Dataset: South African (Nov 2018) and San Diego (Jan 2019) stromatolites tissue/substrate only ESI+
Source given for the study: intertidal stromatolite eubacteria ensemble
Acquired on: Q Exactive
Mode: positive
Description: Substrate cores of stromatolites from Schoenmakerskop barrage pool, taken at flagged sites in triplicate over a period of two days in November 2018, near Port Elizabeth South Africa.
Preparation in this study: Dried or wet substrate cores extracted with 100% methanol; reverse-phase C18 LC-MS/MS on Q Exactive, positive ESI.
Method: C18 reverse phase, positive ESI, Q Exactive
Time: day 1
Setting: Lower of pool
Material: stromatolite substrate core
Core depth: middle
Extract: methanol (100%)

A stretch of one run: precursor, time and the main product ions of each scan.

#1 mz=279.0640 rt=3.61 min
strong (>30%): 142.9386 279.0639
medium (5-30%): 80.9479
weak (<5%): 120.8348

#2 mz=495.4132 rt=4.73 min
strong (>30%): 392.3498 408.3447 495.4140
weak (<5%): 436.3416

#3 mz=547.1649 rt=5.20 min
strong (>30%): 491.1747 519.1696 547.1630
medium (5-30%): 383.1227 397.1327 398.1395 490.1695
weak (<5%): 129.8598 166.0169 240.8002

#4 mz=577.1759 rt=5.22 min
strong (>30%): 534.1569 549.1807 577.1752
medium (5-30%): 490.1669 506.1624 517.1578 518.1609 533.1500 545.1491 546.1576
weak (<5%): 521.1823

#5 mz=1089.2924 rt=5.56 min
strong (>30%): 545.1497
medium (5-30%): 489.1601 517.1541 528.1467 544.1436
weak (<5%): 488.1491 500.1544 516.1459

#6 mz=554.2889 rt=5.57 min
strong (>30%): 554.2884
medium (5-30%): 437.2325 481.2649 525.2487
weak (<5%): 188.1242 197.9583 228.1441 453.8413 507.2416 514.7477 539.2632

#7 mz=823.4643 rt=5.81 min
strong (>30%): 601.2651
medium (5-30%): 128.9449 477.1554 510.2271 514.2205 528.2338 529.2502 575.0447 583.2553 586.2433 619.2742
weak (<5%): 150.0180 191.8829

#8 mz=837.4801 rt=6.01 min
strong (>30%): 615.2815 633.2933
medium (5-30%): 524.2446 542.2499 543.2657 587.2839 597.2713 600.2597
weak (<5%): 522.3209 541.2487

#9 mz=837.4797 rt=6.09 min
strong (>30%): 615.2817
medium (5-30%): 524.2433 542.2526 543.2593 597.2709 600.2593 633.2933
weak (<5%): 527.2295 541.2443 587.2855

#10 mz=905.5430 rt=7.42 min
strong (>30%): 615.2809 633.2902
medium (5-30%): 524.2416 542.2513 543.2575 597.2726 600.2575
weak (<5%): 78.0717 79.9506 113.8403 185.1694 268.9848 350.6525 527.2303 541.2517 600.3436

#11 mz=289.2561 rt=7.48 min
strong (>30%): 289.2557
medium (5-30%): 85.1012 90.9766
weak (<5%): 220.9346

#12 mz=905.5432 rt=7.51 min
strong (>30%): 615.2819
medium (5-30%): 524.2417 542.2527 543.2603 597.2704 600.2562 633.2925

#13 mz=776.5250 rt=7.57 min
strong (>30%): 689.4598
medium (5-30%): 349.1984 461.2512 702.4888 776.5237
weak (<5%): 85.0287 113.0595 140.0681

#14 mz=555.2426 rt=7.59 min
strong (>30%): 537.2262 555.2363
medium (5-30%): 91.0575 223.0639 224.0642 285.0106 286.0113 299.0612 300.0630 355.0707 356.0712 372.1054 509.2279
weak (<5%): 91.8698 189.9608 225.0415 226.0425 248.1115 306.3156 440.4702 455.9298 487.4105

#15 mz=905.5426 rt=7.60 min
strong (>30%): 615.2813 633.2908
medium (5-30%): 523.1603 524.2410 542.2515 543.2591 597.2714 600.2631 656.1381
weak (<5%): 78.0015 93.0702 108.9704 127.8480 274.9267 517.4169 521.8327 595.6691

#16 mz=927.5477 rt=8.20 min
strong (>30%): 571.2190
medium (5-30%): 529.2073 589.2341 631.2374 649.2506
weak (<5%): 543.2223 612.2455 617.2288

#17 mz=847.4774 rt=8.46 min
strong (>30%): 623.2842
medium (5-30%): 91.8695 455.2172 456.2279 605.2723 827.4653
weak (<5%): 75.9384

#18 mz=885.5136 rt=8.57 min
strong (>30%): 605.2704 631.2889 853.4835
medium (5-30%): 211.0447 334.2806 349.1179 462.2177 463.2201 502.1781 597.4257 649.2955 670.8214 835.4731 885.5261

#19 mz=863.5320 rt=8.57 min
strong (>30%): 268.1568 609.3065 813.4940
medium (5-30%): 81.0700 226.1211 239.1536 240.1257 245.8316 255.9959 281.1642 283.1805 293.1656 440.2324 460.2234 581.3120 593.2723

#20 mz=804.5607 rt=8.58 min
strong (>30%): 717.4914
medium (5-30%): 349.1981 461.2488 730.5192 804.5580
weak (<5%): 85.0286 150.8315 180.8499 654.3388 786.5840

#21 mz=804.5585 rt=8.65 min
strong (>30%): 717.4904
medium (5-30%): 349.1985 461.2508 804.5565
weak (<5%): 85.0285 113.0601 142.1220 604.1933 730.5395

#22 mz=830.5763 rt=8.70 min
strong (>30%): 743.5059
medium (5-30%): 349.1984 461.2475 756.5392 830.5660
weak (<5%): 142.1225 184.0744 727.5094 771.4840

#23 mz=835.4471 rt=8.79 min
strong (>30%): 767.4702
medium (5-30%): 489.2444 519.2939 555.1461 599.2823

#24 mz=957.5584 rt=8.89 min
strong (>30%): 574.2068 647.2347
medium (5-30%): 107.1453 208.8549 515.1909 604.2138 679.2584 734.7115 782.2621

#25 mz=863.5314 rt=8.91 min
strong (>30%): 268.1566 281.1649 609.3073 813.4937
medium (5-30%): 240.1261 254.1418 293.1650 460.2229 551.2687 567.2986 581.3123 591.3004 593.2729 831.5051
weak (<5%): 81.0702 198.9407 303.1337 418.1732 425.2087 440.2338 446.2050 464.8962

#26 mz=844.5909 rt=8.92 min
strong (>30%): 347.2194 723.5159
medium (5-30%): 387.2518 441.2652 459.2710 699.5165 727.5090 741.5275 757.5191 844.5831
weak (<5%): 162.8245 594.8012 732.6190

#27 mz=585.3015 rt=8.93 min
strong (>30%): 304.9801 306.9950
medium (5-30%): 79.0669 95.0106 119.0860 125.0209 135.0076 153.0156 198.9717 232.9600 251.0271 273.0093 305.0103 324.2027 360.8307

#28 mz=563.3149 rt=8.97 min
strong (>30%): 111.0440 535.2697
medium (5-30%): 136.9400 267.0029 285.0133 421.2392 503.2437
weak (<5%): 83.0493 476.2194

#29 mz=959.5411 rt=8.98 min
strong (>30%): 589.1927 607.2032 639.2295
medium (5-30%): 444.2120 507.2225 563.2142 565.1925 576.2087 579.2125 621.2194 649.2258 681.2411
weak (<5%): 402.1993 521.2065 535.2177 545.2004 547.1804 564.1926 575.2059 581.2294 648.2403

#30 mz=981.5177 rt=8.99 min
strong (>30%): 567.1851 671.1954
medium (5-30%): 545.1998 585.1949 589.1919 611.1793 621.2207 629.1834 703.2213
weak (<5%): 627.2103 643.1962 661.2195

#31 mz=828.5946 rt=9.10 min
strong (>30%): 347.2192 741.5270
medium (5-30%): 828.5983
weak (<5%): 113.0597 459.2702 587.4268 725.5298 769.5176

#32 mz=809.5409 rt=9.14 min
strong (>30%): 809.5483
medium (5-30%): 171.0360 236.1491 237.1526 238.1564 680.5039 693.6160 751.3207 791.6114
weak (<5%): 105.8803 296.8509

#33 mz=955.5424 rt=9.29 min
strong (>30%): 513.1761 523.1577 555.1873 572.1905 627.2086 645.2189
medium (5-30%): 595.1836 677.2388
weak (<5%): 551.1909 567.1844 573.1971 609.1997

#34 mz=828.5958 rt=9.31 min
strong (>30%): 741.5267 828.5953
medium (5-30%): 91.8694 184.0733 347.2193 632.5901 723.5167 725.5353 769.5222
weak (<5%): 178.8588

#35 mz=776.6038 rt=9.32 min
strong (>30%): 236.1493 446.3471 776.6013
medium (5-30%): 144.1020 331.2632 428.3368 548.3822 566.4062
weak (<5%): 79.0368 140.0681 184.0723 200.9021 388.8435

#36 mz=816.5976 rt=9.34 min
strong (>30%): 711.5139 729.5264 816.5981
medium (5-30%): 483.3100 713.5258 757.5197
weak (<5%): 152.9613 343.8374 765.2800

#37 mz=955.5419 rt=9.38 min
strong (>30%): 513.1769 523.1547 555.1870 572.1898 627.2088 645.2189
medium (5-30%): 296.7291 340.8936 551.1916 567.1895 609.1920 677.2446
weak (<5%): 173.9081

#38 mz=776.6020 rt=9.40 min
strong (>30%): 236.1494 446.3472 776.6038
medium (5-30%): 144.1017 184.0727 331.2637 428.3358 566.4042
weak (<5%): 75.1047 84.0808 162.1126 179.1423 234.2000 304.7469 548.3973 667.3853

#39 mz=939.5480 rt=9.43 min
strong (>30%): 556.1956 629.2244
medium (5-30%): 497.1827 569.2054 661.2534
weak (<5%): 233.9999 302.3275 399.6533 452.1574 496.1779 524.1686

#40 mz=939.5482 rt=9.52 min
strong (>30%): 556.1948 629.2243
medium (5-30%): 497.1815 569.2038
weak (<5%): 524.1705

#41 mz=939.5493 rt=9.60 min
strong (>30%): 556.1948 629.2240
medium (5-30%): 497.1822 569.2025 631.2870
weak (<5%): 661.2576

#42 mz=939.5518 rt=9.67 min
strong (>30%): 556.1957 629.2247
medium (5-30%): 497.1815 661.2468
weak (<5%): 195.8666 311.0083 384.1647

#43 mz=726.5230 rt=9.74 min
strong (>30%): 639.4591 726.5184
medium (5-30%): 115.0865 236.1489 652.4912
weak (<5%): 136.9205 144.1027 333.2098 411.2493 489.0049

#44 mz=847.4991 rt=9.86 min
strong (>30%): 625.3010
medium (5-30%): 81.0700 283.1435 285.1589 353.1497 355.1641 564.2725 599.3190 607.2933 643.3122
weak (<5%): 188.0636 190.8378 210.1050 248.8574 252.8521 258.9823 311.1390 476.2461 476.3109 491.2388 502.4466 843.3572

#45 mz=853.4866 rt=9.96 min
strong (>30%): 649.2989
medium (5-30%): 375.1287 428.1932 432.2274 454.2092 631.2852 853.4869
weak (<5%): 140.9618 177.0172 338.4187 548.1704

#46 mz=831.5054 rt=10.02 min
strong (>30%): 432.2280 609.3071 627.3173
medium (5-30%): 81.0699 160.0759 255.1489 267.1497 285.1599 311.1393 414.2167 567.2953
weak (<5%): 95.0856 256.1566 269.1642 353.1490 493.2590 511.2699 566.2858 584.3011 591.2966

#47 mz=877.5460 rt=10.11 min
strong (>30%): 432.2276 609.3074 641.3333
medium (5-30%): 160.0751 337.1554 414.2183 625.2994
weak (<5%): 81.0698 267.1480 285.1591 432.1681 565.3205 640.3184

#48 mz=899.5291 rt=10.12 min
strong (>30%): 454.2102 663.3142
medium (5-30%): 126.8981 240.1866 254.7363 301.7876 389.1483 587.3051 619.3232 648.2877 725.1076 842.1285 899.5234

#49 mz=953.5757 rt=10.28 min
strong (>30%): 631.2888 921.5472
medium (5-30%): 303.1481 304.1560 317.1629 347.1016 349.1165 462.2161 463.2230 482.2043 605.2745 613.2808 649.2977 903.5369 953.5872
weak (<5%): 200.0709 305.1603 315.1469 427.3310 438.2122 631.3934

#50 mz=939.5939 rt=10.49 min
strong (>30%): 939.5980
medium (5-30%): 405.1359 497.3058 552.2150 577.9093 611.2266 617.2717 657.3447 659.3600 661.2620 683.3577
weak (<5%): 81.0702 339.6915 404.9700 572.4310

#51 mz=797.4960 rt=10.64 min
strong (>30%): 593.3123 797.4984
medium (5-30%): 549.2869 575.2952
weak (<5%): 77.9493 77.9545 94.8935 103.8786 121.0287 225.1572 295.2166 375.9347

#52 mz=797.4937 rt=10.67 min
strong (>30%): 593.3118 797.4989
medium (5-30%): 549.2859 575.3005
weak (<5%): 81.0700 337.2750 338.2785

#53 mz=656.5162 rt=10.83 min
strong (>30%): 225.0757
medium (5-30%): 161.0596 179.0702 189.0542 197.0808 207.0652 236.1494 243.0864 355.2116 428.3388 446.3477
weak (<5%): 133.0645 151.0752

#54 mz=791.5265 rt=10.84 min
strong (>30%): 791.5273
medium (5-30%): 509.2679 537.3046
weak (<5%): 88.0737 142.8634 249.1703 292.3618 309.3241 615.4931

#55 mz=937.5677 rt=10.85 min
strong (>30%): 617.2601
medium (5-30%): 282.1379 297.1598 298.1669 529.2507 544.2256 557.2365 585.2350 589.2673 895.5611
weak (<5%): 130.9848 177.9696 458.2372 598.1711 601.2286 707.2956 758.2369

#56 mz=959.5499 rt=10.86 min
strong (>30%): 545.2156 649.2253
medium (5-30%): 235.8237 502.2007 523.2327 527.1986 530.1932 563.2253 567.2232 599.2509 605.2368 681.2514 959.5476
weak (<5%): 260.7632

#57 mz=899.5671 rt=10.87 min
strong (>30%): 432.2281 609.3071 627.3173
medium (5-30%): 81.0701 255.1494 267.1489 285.1596 311.1396 414.2177
weak (<5%): 160.0755 507.2745 511.2695 525.2891 566.2864 567.2956 583.2926 591.2960

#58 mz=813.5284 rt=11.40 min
strong (>30%): 591.3337 608.3357 609.3432 813.5300
medium (5-30%): 125.8919 137.8262 169.9087 233.1135 410.0101 521.2964 522.9456 565.3135 570.9929 581.3571 732.9633

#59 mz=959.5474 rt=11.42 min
strong (>30%): 545.2164 621.2319 649.2250
medium (5-30%): 324.2686 577.2419 874.1310 927.5273
weak (<5%): 159.1841

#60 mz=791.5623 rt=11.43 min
strong (>30%): 791.5645
medium (5-30%): 509.3091 523.3213
weak (<5%): 95.0855 227.8762 264.8909 319.3068 421.2527 441.2176 772.4829

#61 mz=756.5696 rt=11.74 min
strong (>30%): 669.5060 756.5746
medium (5-30%): 85.0282 113.0595 391.2826 413.2643 521.6111 672.0035 682.5387 697.5638
weak (<5%): 112.0821 130.1138 369.2988

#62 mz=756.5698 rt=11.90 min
strong (>30%): 669.5064 756.5725
medium (5-30%): 219.9083 391.2815 530.7534 682.5370 697.5561

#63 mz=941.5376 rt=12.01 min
strong (>30%): 527.2061
medium (5-30%): 115.9534 126.8489 156.8426 194.2266 224.0523 499.2052 549.2090 559.2305 581.2363 631.2161 663.2426
